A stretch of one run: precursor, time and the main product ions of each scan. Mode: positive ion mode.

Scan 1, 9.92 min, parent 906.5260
mz,intensity
906.5219,100
889.4910,9
103.0410,8
133.0847,6
785.4241,4
279.1462,4
103.0336,3
352.2229,3
222.1408,3
313.1812,3
235.1183,3
373.2197,3
220.1347,3
861.1249,3

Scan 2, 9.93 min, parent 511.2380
mz,intensity
105.0710,100
371.1609,100
475.2976,84
99.1184,79
224.9053,77
127.0578,75
170.0958,68
194.1146,68
482.2594,67
213.1582,63
217.1344,63
466.8005,53
503.4529,53
71.0851,51

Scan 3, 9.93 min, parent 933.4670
mz,intensity
933.4607,100
225.1303,1
385.2531,1
731.5115,1
917.6214,1
722.4654,1
569.4621,1
268.1519,1
367.2075,1
105.0701,1
892.1329,1
339.2132,1
521.6331,1
353.2052,1

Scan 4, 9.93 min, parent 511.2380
mz,intensity
371.2186,100
258.1559,79
105.0699,75
360.2965,50
105.0424,44
373.2785,43
370.2624,42
355.2569,41
431.2828,40
319.1479,39
475.2985,39
494.3356,38
225.1331,34
389.1556,34

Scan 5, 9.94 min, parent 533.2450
mz,intensity
516.3724,100
504.2784,91
474.3381,79
365.1365,75
516.3410,75
311.1921,68
505.3217,66
113.0979,62
294.1943,62
449.3669,60
298.1853,58
476.2979,58
505.2845,58
251.0862,55

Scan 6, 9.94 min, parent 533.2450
mz,intensity
516.3763,100
105.0688,80
254.1209,75
389.1426,63
445.3414,62
504.7736,62
365.1464,60
502.7766,53
383.1677,52
163.0796,51
364.4238,48
514.3151,43
231.1293,42
323.1317,42

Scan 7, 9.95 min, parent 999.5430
mz,intensity
941.4052,100
991.4758,64
961.6346,57
959.5847,55
575.1888,53
952.2358,53
880.4153,51
612.2137,44
688.3633,32
768.9295,32
983.8086,32
601.7863,31
631.2880,31
758.4350,31

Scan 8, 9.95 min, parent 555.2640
mz,intensity
348.7212,100
517.2397,68
538.4309,57
439.3114,49
344.1589,46
339.1586,44
131.0723,43
162.0955,43
514.3238,42
451.7258,40
295.1427,38
515.1321,34
147.1202,33
228.9886,29

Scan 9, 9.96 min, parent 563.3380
mz,intensity
441.8218,100
310.7110,75
441.7880,75
121.0707,68
534.6487,68
133.0675,67
464.1052,67
546.3607,67
211.1162,65
445.0916,63
501.2778,54
407.2372,48
545.3254,48
427.0106,46

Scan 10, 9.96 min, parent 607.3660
mz,intensity
303.1447,100
489.2615,89
315.2032,79
345.2839,77
105.0667,72
133.0898,72
415.2714,68
257.1967,64
355.1675,62
375.0215,53
391.9475,53
177.1107,49
319.2237,49
136.0735,47

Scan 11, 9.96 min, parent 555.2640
mz,intensity
105.0662,100
527.2892,68
106.0789,61
514.3117,61
299.2430,54
515.3096,48
89.0586,41
271.1656,41
150.1054,38
154.1229,38
255.2193,33
495.2299,33
453.2159,30
242.1366,28

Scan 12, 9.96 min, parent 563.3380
mz,intensity
267.1670,100
441.8079,100
273.1685,92
103.0410,90
425.2032,75
466.2416,75
523.2681,75
223.1302,72
371.2370,72
523.2926,70
455.1481,67
395.0505,65
482.2359,65
483.3009,65

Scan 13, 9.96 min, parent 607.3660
mz,intensity
277.2075,100
435.2171,91
474.2607,86
546.3164,80
489.2919,70
599.7768,70
157.1303,64
468.2521,64
418.0529,59
319.1998,57
118.0639,55
119.0512,55
339.1671,55
564.4537,55

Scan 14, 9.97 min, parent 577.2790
mz,intensity
311.1754,100
406.7544,70
105.0743,67
332.2079,64
417.2417,64
234.0875,63
542.3358,57
170.0174,52
133.0897,46
490.2976,46
548.7823,46
559.3387,46
437.3376,45
497.1205,45

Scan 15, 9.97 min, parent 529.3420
mz,intensity
365.1447,100
206.0473,70
324.3272,47
391.3684,25
406.1737,23
366.1451,11
366.1605,8
207.0530,7
210.0848,6
369.3899,6
325.3405,6
325.3285,5
406.1559,5
383.1584,4

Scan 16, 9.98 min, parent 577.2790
mz,intensity
211.1278,100
375.2217,54
457.2745,49
496.0470,46
505.3270,46
351.2333,38
352.1680,38
387.2010,38
406.7668,38
239.1763,36
280.2302,36
121.0613,35
561.3408,35
534.2714,33

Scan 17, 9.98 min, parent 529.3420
mz,intensity
206.0482,100
365.1464,98
324.3269,45
391.3661,32
366.1461,15
406.1752,13
325.3289,9
210.0876,8
207.0472,8
369.3925,7
325.3464,6
138.0677,6
392.3701,5
383.1499,3

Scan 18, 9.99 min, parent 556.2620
mz,intensity
105.0723,100
209.0693,44
125.1014,42
235.1249,33
87.0500,32
475.2200,31
535.3615,31
431.7791,31
371.1559,30
153.0352,28
505.2955,27
434.1193,26
102.0669,25
275.1275,25

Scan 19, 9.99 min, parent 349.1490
mz,intensity
211.1139,100
281.1944,16
83.0830,10
225.1376,6
83.0898,3
109.0758,3
212.1128,3
212.1010,3
310.1771,2
133.0712,2
191.8936,2
275.2125,2
95.0819,2
331.2546,2

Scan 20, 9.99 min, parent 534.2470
mz,intensity
365.1450,100
365.1628,57
105.0687,35
370.1388,32
133.0872,31
269.1685,29
371.1438,29
516.3840,28
494.2430,26
493.2531,25
481.2991,23
254.9591,21
105.0742,19
406.1692,19

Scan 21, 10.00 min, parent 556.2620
mz,intensity
105.0678,100
102.0749,73
133.0914,73
225.1345,66
474.0933,66
105.0760,62
106.0777,56
483.2827,52
540.4231,51
430.1298,46
526.2876,43
221.1471,41
90.0642,40
480.2928,40

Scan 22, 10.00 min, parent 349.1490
mz,intensity
211.1131,100
281.1947,17
225.1237,16
212.1218,7
193.1926,4
83.0824,4
196.0863,4
267.1873,4
308.2138,4
191.1432,3
249.0604,3
331.2632,3
83.0908,3
294.1099,3

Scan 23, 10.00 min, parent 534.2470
mz,intensity
105.0716,100
365.1541,58
105.0674,46
493.2902,38
365.1378,28
223.1113,20
424.7558,19
493.2562,19
488.4018,17
209.1293,17
339.1487,16
169.1139,15
505.2521,15
421.2592,13

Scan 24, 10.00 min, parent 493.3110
mz,intensity
493.3179,100
365.1465,86
229.1687,26
366.1446,19
105.0789,19
105.0718,19
225.1324,15
299.1207,15
277.2269,11
243.1107,11
147.0826,10
271.1442,10
370.1662,10
247.1083,10

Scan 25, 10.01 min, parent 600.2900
mz,intensity
105.0706,100
578.2898,81
133.0896,67
578.8177,52
173.1711,50
497.2761,40
184.0989,39
595.5737,39
209.1187,35
451.2554,29
133.0821,29
103.0392,26
223.1758,26
486.3636,26

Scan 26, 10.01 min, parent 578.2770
mz,intensity
105.0739,100
106.0816,33
133.0884,28
155.1130,27
407.3167,27
413.2264,24
519.1200,22
406.2682,21
177.1185,19
512.2751,18
133.0810,18
285.1564,17
480.2832,17
319.2298,16

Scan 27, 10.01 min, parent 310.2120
mz,intensity
294.1483,100
279.1203,38
265.1084,20
269.0157,15
267.1628,13
217.1147,13
267.2115,11
265.0935,11
310.2132,11
199.1562,9
231.1164,9
236.0695,9
238.1620,9
211.0777,8

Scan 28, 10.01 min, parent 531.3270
mz,intensity
473.2871,100
367.1451,98
365.1563,80
211.0929,78
161.0629,76
341.2072,70
145.1072,69
444.3506,64
105.0717,59
372.1826,58
175.0502,55
193.0845,55
315.1954,55
473.3659,55

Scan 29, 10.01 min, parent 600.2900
mz,intensity
133.0857,100
105.0725,73
371.1641,72
571.3181,60
105.0677,59
578.7886,57
570.8105,50
488.3577,46
73.0322,37
221.1493,37
496.3488,35
149.1099,34
269.1578,30
560.2706,30

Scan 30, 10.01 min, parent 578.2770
mz,intensity
105.0720,100
578.2767,63
512.2614,36
121.0700,35
417.1864,32
556.7708,31
225.1233,30
87.0460,28
177.1121,28
561.3337,27
388.2188,26
437.1533,26
117.0993,21
121.0254,21

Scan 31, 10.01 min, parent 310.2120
mz,intensity
294.1522,100
279.1268,67
265.1006,58
250.1615,41
200.1243,38
294.1383,33
223.1024,30
238.0790,29
225.1348,28
121.0971,26
293.1389,25
224.1369,25
107.0534,24
251.0833,24

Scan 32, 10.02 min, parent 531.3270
mz,intensity
367.1442,100
491.2726,79
368.1419,78
105.0797,77
442.2368,61
372.1720,51
493.2614,43
368.1566,41
371.1680,40
367.1613,39
449.1113,38
449.1479,38
323.1428,37
363.1340,36

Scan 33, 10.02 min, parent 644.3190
mz,intensity
644.3273,100
522.5916,14
133.0862,12
327.1407,11
387.1585,11
177.1145,8
544.2684,6
147.0857,6
253.1153,6
103.0408,5
433.1517,5
425.2402,5
637.3839,5
188.8330,4

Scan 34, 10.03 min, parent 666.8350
mz,intensity
222.1962,100
389.2462,90
105.0725,60
644.3369,55
586.0165,54
430.1483,53
600.2166,51
602.5428,51
155.0922,49
622.3097,45
488.3146,43
348.9688,42
438.2299,42
222.1902,40

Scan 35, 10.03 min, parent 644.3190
mz,intensity
644.3195,100
89.0596,51
571.2064,31
603.3680,27
484.2282,25
209.1535,21
636.2479,21
226.1850,20
113.1379,20
401.3391,19
301.1686,17
491.3488,17
327.1350,17
328.1354,15

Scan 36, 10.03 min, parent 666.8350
mz,intensity
249.2254,100
371.1645,92
649.4190,78
549.0491,70
621.3622,67
625.3062,66
321.0973,58
387.2670,58
592.7884,58
430.2569,56
513.1511,55
636.3431,55
622.6690,47
80.0559,44

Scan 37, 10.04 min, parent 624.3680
mz,intensity
483.3705,100
484.3783,39
171.1048,6
557.3712,5
455.2157,5
191.1165,5
196.1430,5
589.3342,4
601.3244,3
139.0802,3
329.2302,3
485.3717,3
231.1736,3
314.3444,3

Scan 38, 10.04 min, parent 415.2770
mz,intensity
134.1044,100
375.2535,82
341.1314,67
319.1936,64
280.1579,57
119.0921,45
397.2681,45
374.1613,40
315.1726,39
210.1879,37
274.2689,36
279.2758,36
283.1896,36
294.0743,36

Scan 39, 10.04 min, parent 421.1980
mz,intensity
341.2670,100
342.2835,18
342.2615,9
321.2468,5
381.2018,4
119.0923,3
80.0700,3
239.1555,3
361.2614,3
259.1649,3
163.0697,3
141.0739,2
242.1954,2
348.0511,2

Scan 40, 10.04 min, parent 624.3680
mz,intensity
483.3654,100
483.3849,26
484.3711,17
484.3900,12
171.1053,8
227.1288,8
97.1051,7
187.1177,5
228.1367,5
172.1108,5
338.2390,4
594.8085,4
397.0829,4
563.3371,4

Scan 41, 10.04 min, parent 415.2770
mz,intensity
334.8589,100
219.2182,40
280.1681,28
374.1606,26
374.3073,20
258.1034,20
293.8238,20
370.2228,20
157.1196,18
296.2374,17
385.2234,16
111.1154,16
176.0662,15
211.1745,15

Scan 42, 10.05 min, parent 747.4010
mz,intensity
747.4044,100
410.7474,8
140.0718,5
665.3408,5
704.3790,5
277.2233,4
478.2454,4
523.2131,4
669.4338,3
100.1173,3
472.1196,3
227.1988,3
667.4210,3
718.8412,3

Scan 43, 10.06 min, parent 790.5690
mz,intensity
117.0911,100
443.2107,95
291.2165,41
175.1406,31
115.0771,31
175.1319,30
227.2011,24
228.2001,23
387.1516,19
443.2493,15
101.0953,14
349.2586,14
521.9077,12
715.2938,12

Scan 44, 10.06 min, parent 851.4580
mz,intensity
851.4528,100
638.3388,7
805.4444,7
275.0284,6
371.1689,4
615.3349,4
509.8196,3
624.7874,3
445.2115,3
490.2978,3
810.4454,3
783.4557,3
412.1892,3
835.4490,3

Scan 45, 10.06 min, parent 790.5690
mz,intensity
443.2137,100
227.2025,70
175.1472,66
790.5596,49
117.0904,45
291.2174,40
175.1311,36
335.1551,33
233.1716,32
233.1816,31
773.6079,24
371.1858,17
109.0749,17
621.2426,16

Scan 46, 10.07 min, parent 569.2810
mz,intensity
311.2963,100
190.1408,53
122.1032,48
255.1440,43
551.3547,40
447.0948,37
277.1693,34
91.0588,33
155.1765,32
277.2209,32
393.6900,32
380.2191,31
269.1958,30
533.8303,30

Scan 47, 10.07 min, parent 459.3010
mz,intensity
227.1421,100
191.1128,98
328.2123,93
224.1275,91
441.2266,91
419.2206,88
386.2916,79
91.0528,65
175.0807,65
396.2067,63
123.1188,60
361.2375,60
123.0853,56
126.1231,56

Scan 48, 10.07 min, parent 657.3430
mz,intensity
657.3511,100
133.0830,5
635.3387,5
89.0698,5
239.1097,5
172.1200,5
407.1447,5
512.7593,5
451.2345,4
254.2145,3
543.3890,3
566.1431,3
655.2462,3
634.7814,3

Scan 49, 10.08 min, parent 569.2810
mz,intensity
215.1360,100
435.1747,90
311.2926,86
254.2256,74
469.2738,60
249.0931,54
269.1602,54
139.0761,51
433.2010,47
298.2153,44
425.3230,44
533.0727,44
440.3147,42
275.0504,40

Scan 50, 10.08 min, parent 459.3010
mz,intensity
358.1605,100
361.2459,76
442.2953,67
121.0976,65
441.2840,63
216.0614,61
361.2712,59
408.2873,57
219.1370,56
290.0461,54
115.0559,52
427.2308,48
219.1111,46
227.1814,46

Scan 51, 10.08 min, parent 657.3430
mz,intensity
657.3489,100
648.5214,9
559.2971,7
386.3025,6
105.0695,5
324.2181,5
545.4003,5
460.1489,4
459.1544,4
545.1219,4
473.2769,4
171.0438,4
281.1403,4
441.3138,4

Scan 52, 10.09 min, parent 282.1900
mz,intensity
264.1740,100
159.0860,85
170.0907,70
225.1600,67
134.0654,63
225.1489,61
95.0900,61
107.0870,52
172.1168,51
197.1351,49
210.1229,48
185.1317,47
196.1145,46
240.1647,44

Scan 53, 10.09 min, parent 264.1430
mz,intensity
235.1382,100
221.1216,83
179.0939,35
234.1255,29
221.1112,29
221.1346,28
206.1171,27
222.1263,26
249.1500,22
236.1484,21
138.0961,21
206.0948,16
208.1163,16
95.0862,14

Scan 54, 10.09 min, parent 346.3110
mz,intensity
223.9796,100
222.9669,49
231.0364,42
290.1573,38
221.0504,35
128.0631,34
183.0314,34
273.1647,33
187.1481,31
291.2215,30
265.1403,29
135.1216,28
137.1339,28
105.0735,27

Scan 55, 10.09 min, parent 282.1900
mz,intensity
264.1730,100
91.0610,74
131.0883,61
268.0833,61
134.0984,57
184.1096,53
69.0767,52
199.1516,47
234.1498,46
252.0896,41
225.1290,37
111.1194,36
97.0961,34
254.2024,33

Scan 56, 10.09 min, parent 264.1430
mz,intensity
235.1379,100
221.1137,98
221.1245,62
249.1550,48
234.1294,48
136.9315,26
249.1440,26
222.1250,25
149.0296,24
249.0779,23
222.1385,22
206.1141,21
262.2207,20
208.1147,20

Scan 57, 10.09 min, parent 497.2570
mz,intensity
497.2632,100
371.1591,85
371.1747,46
372.1931,41
409.2749,34
210.1305,27
381.2596,24
433.2039,24
479.3185,23
372.1684,22
410.2112,20
263.0990,18
228.1385,17
315.0273,17

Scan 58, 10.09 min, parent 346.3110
mz,intensity
148.1129,100
300.1782,100
243.1338,93
277.1714,93
169.1070,91
328.2299,86
163.1543,75
176.0664,68
108.9569,64
214.0864,64
249.0700,64
95.0880,61
265.0882,61
222.9700,57

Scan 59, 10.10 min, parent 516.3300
mz,intensity
165.1001,100
103.0387,98
516.3336,89
87.0423,78
87.0489,74
167.1178,74
397.1463,66
103.0339,59
301.2355,56
131.0713,53
90.0447,52
352.2659,49
82.9544,46
165.0903,44

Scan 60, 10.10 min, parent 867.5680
mz,intensity
867.5650,100
800.0856,11
629.2663,9
844.3706,8
367.2204,8
348.1845,7
845.5071,7
808.4116,6
655.8795,6
585.1356,5
566.7664,5
423.0393,5
577.0797,4
799.2794,4

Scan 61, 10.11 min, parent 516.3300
mz,intensity
103.0393,100
241.1478,45
291.2357,44
131.0735,36
309.1890,27
179.1102,26
89.0666,24
147.0712,21
121.0655,21
241.1362,20
135.0839,19
373.1904,19
432.2617,17
312.1083,13

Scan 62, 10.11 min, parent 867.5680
mz,intensity
867.5634,100
365.2479,6
217.1191,5
837.9515,5
288.0427,4
530.3034,4
683.1385,4
863.5524,4
453.2885,4
571.9908,4
826.2903,3
400.1784,3
624.6362,3
704.8544,3

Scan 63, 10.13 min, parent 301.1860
mz,intensity
133.0997,100
131.0862,51
133.1065,43
173.1311,21
105.0723,18
134.1066,10
147.1164,10
117.0745,9
185.1341,8
91.0554,7
115.0537,6
213.1706,6
159.1130,5
212.1616,5

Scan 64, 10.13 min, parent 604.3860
mz,intensity
103.0397,100
291.2306,72
461.2301,65
604.3889,64
247.2195,61
175.0995,53
292.2370,42
219.1290,42
291.2436,42
89.0620,38
209.1289,33
329.1990,32
253.1537,23
119.0729,22

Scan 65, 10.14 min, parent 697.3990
mz,intensity
613.7789,100
555.3121,67
682.3194,43
549.2342,42
455.2510,40
657.3633,40
190.1161,37
264.1567,37
579.9515,37
346.2844,36
499.3215,35
523.2698,34
566.4544,33
377.8643,31

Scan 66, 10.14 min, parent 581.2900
mz,intensity
581.2954,100
211.1185,12
371.1630,10
266.1155,9
519.4064,9
215.1420,8
117.0961,8
325.6582,7
371.1816,7
541.3438,7
341.0952,6
347.3776,6
353.1461,6
400.3211,6

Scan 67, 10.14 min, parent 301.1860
mz,intensity
133.1031,100
131.0871,44
173.1362,36
109.1076,15
134.1120,14
134.1014,12
173.1285,12
91.0524,11
116.0647,10
117.0711,10
105.0696,8
131.0791,8
132.1008,8
185.1286,7

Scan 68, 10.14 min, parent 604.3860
mz,intensity
103.0388,100
291.2304,93
131.0775,56
604.3862,52
103.0438,49
329.2002,48
87.0491,42
121.0643,32
131.0688,30
235.1137,27
563.3319,26
247.2103,23
292.2459,23
165.0948,23

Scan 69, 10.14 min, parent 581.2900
mz,intensity
327.1465,100
564.3466,95
147.0056,75
541.3422,74
377.2281,67
519.1238,67
482.0821,63
457.1841,53
536.3013,53
534.3600,51
458.9411,49
280.1043,46
499.2953,46
351.1574,44

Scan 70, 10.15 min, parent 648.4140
mz,intensity
191.0952,100
103.0408,88
133.0860,72
291.2287,72
175.0971,67
607.2191,61
374.1768,53
247.2057,48
279.1616,42
235.1126,36
648.4059,33
132.0759,28
103.0330,27
147.0621,25

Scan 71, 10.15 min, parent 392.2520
mz,intensity
332.2587,100
333.2630,46
361.2525,16
392.2525,13
332.2804,11
201.1685,10
311.2621,9
351.1665,8
238.1310,8
275.1566,8
168.0712,7
334.1451,7
333.2324,7
147.1143,7

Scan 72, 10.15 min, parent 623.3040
mz,intensity
211.1142,100
623.2973,22
297.2016,11
363.2065,11
354.1175,11
424.3340,10
305.1130,10
587.4295,10
127.1174,9
345.1549,9
561.3085,9
302.0787,8
490.3082,8
525.1831,8

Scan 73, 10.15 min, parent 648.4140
mz,intensity
175.0991,100
291.2318,96
103.0427,61
191.0985,58
631.4061,54
131.0661,50
291.2478,47
103.0361,41
87.0457,40
317.2495,36
648.4233,35
323.1730,34
209.1222,30
589.4653,29

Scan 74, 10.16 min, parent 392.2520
mz,intensity
332.2530,100
332.2693,62
333.2710,39
311.2589,20
333.2561,19
352.2880,17
269.1682,16
200.1539,14
351.1818,14
125.1350,12
192.1048,12
361.2474,11
220.9998,11
348.3004,11

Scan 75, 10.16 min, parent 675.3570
mz,intensity
607.7957,100
606.8979,72
131.0720,70
103.0388,61
540.8774,57
589.2315,53
511.0542,51
328.9838,47
640.3347,44
360.1808,41
347.1453,39
133.0868,35
487.7005,35
658.9035,35

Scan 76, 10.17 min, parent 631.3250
mz,intensity
631.3295,100
217.2096,11
87.0466,8
211.1387,7
311.1706,7
235.1127,5
590.3037,5
103.0410,5
219.1186,5
344.8612,4
429.3562,4
130.0773,4
291.2347,4
414.9841,3

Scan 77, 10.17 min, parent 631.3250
mz,intensity
363.2039,100
291.2311,93
334.7432,84
147.0833,73
147.0678,72
423.0966,65
335.1554,57
133.0860,55
587.2849,54
453.7770,50
342.9640,45
584.4461,45
492.2615,43
266.0815,42

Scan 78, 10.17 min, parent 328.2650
mz,intensity
187.1138,100
171.0842,13
213.1339,12
161.0400,11
131.0851,9
157.0731,9
209.1425,9
241.0811,8
107.0843,8
120.0894,7
227.1381,7
313.2814,7
287.2439,6
182.1942,6

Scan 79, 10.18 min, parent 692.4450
mz,intensity
103.0396,100
103.0470,96
247.2028,68
291.2266,56
309.1712,46
191.0946,44
335.2525,44
351.1720,43
133.0897,41
133.0961,39
410.2139,37
175.1182,36
467.4109,34
291.2526,33

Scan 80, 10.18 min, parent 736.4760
mz,intensity
133.0873,100
291.2301,86
219.1271,85
131.0720,79
177.1165,69
103.0406,65
719.4650,59
563.3784,54
534.3602,49
521.2483,47
147.0622,43
127.1543,40
219.1182,39
335.2534,39

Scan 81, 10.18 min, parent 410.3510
mz,intensity
163.1538,100
327.0932,90
371.1615,73
370.2432,65
199.1164,58
81.0753,56
180.1776,55
144.1174,53
337.6660,37
145.0939,36
173.0039,30
368.2777,29
330.0783,28
108.0833,26

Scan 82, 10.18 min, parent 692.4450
mz,intensity
291.2386,100
675.4370,37
103.0379,32
131.0695,30
147.0650,26
291.2270,25
133.0840,22
179.1166,22
235.1125,22
235.1236,20
175.0967,19
357.1805,19
409.1824,17
675.4192,16

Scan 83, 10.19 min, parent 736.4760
mz,intensity
103.0472,100
291.2341,77
175.1007,67
103.0362,65
87.0470,63
191.0987,60
720.4610,49
235.1138,48
323.1740,46
219.1361,38
133.0818,37
163.1086,36
235.1328,35
401.2129,35

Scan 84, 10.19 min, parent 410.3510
mz,intensity
371.1680,100
370.2353,92
369.2219,65
410.3462,54
371.1822,51
177.1693,43
85.1050,38
369.1580,37
122.0944,33
70.0680,32
311.1921,32
121.1004,30
370.2525,29
298.1410,25

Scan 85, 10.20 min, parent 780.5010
mz,intensity
780.5094,100
235.1215,15
131.0741,9
103.0421,9
177.1115,9
117.0985,8
147.0688,7
247.2199,6
219.1272,6
133.0844,6
764.5126,5
299.1864,5
763.5128,5
247.2119,4

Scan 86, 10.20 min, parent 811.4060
mz,intensity
811.4059,100
491.2514,5
133.0793,4
309.1938,3
767.8368,3
105.0761,2
715.9114,2
606.3188,2
758.9560,2
530.2591,2
249.2040,2
550.2718,2
395.1629,2
461.1293,2

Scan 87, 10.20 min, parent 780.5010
mz,intensity
780.5084,100
291.2333,30
323.1691,16
763.4887,16
309.1958,15
219.1250,15
103.0405,14
235.1251,13
133.0893,11
417.2582,11
191.0908,9
367.1923,8
179.0455,8
147.0644,7

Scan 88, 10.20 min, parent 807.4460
mz,intensity
807.4494,100
491.1937,2
133.0867,2
207.1033,1
482.2232,1
716.8443,1
762.5077,1
291.2280,1
725.9578,1
147.0707,1
730.3993,1
505.2133,1
175.0978,1
247.2036,1

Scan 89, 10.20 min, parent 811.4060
mz,intensity
811.4098,100
694.5414,12
133.0824,6
467.2228,5
465.2828,5
669.4248,5
567.0997,5
309.1945,5
546.3232,4
613.4172,4
291.2360,4
632.1525,4
763.2358,3
729.3939,3

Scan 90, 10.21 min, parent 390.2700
mz,intensity
277.1898,100
291.1880,94
110.1090,92
221.0367,72
175.1234,69
119.0930,68
251.1743,65
292.1779,58
359.2529,42
122.0993,40
173.1319,38
351.1404,38
351.1932,37
349.1776,34

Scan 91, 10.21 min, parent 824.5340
mz,intensity
335.2659,100
807.5236,84
335.2542,78
569.1929,76
191.0934,70
753.4787,68
808.5115,68
279.1708,66
191.1037,63
103.0336,61
807.4552,61
87.0468,60
309.2031,60
323.1884,60

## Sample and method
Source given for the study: cover crops
Preparation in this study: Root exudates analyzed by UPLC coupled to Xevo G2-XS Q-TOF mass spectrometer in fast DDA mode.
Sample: material: root exudate
Project: CoverCrop RootExudates LCMS/MS DDA
MassIVE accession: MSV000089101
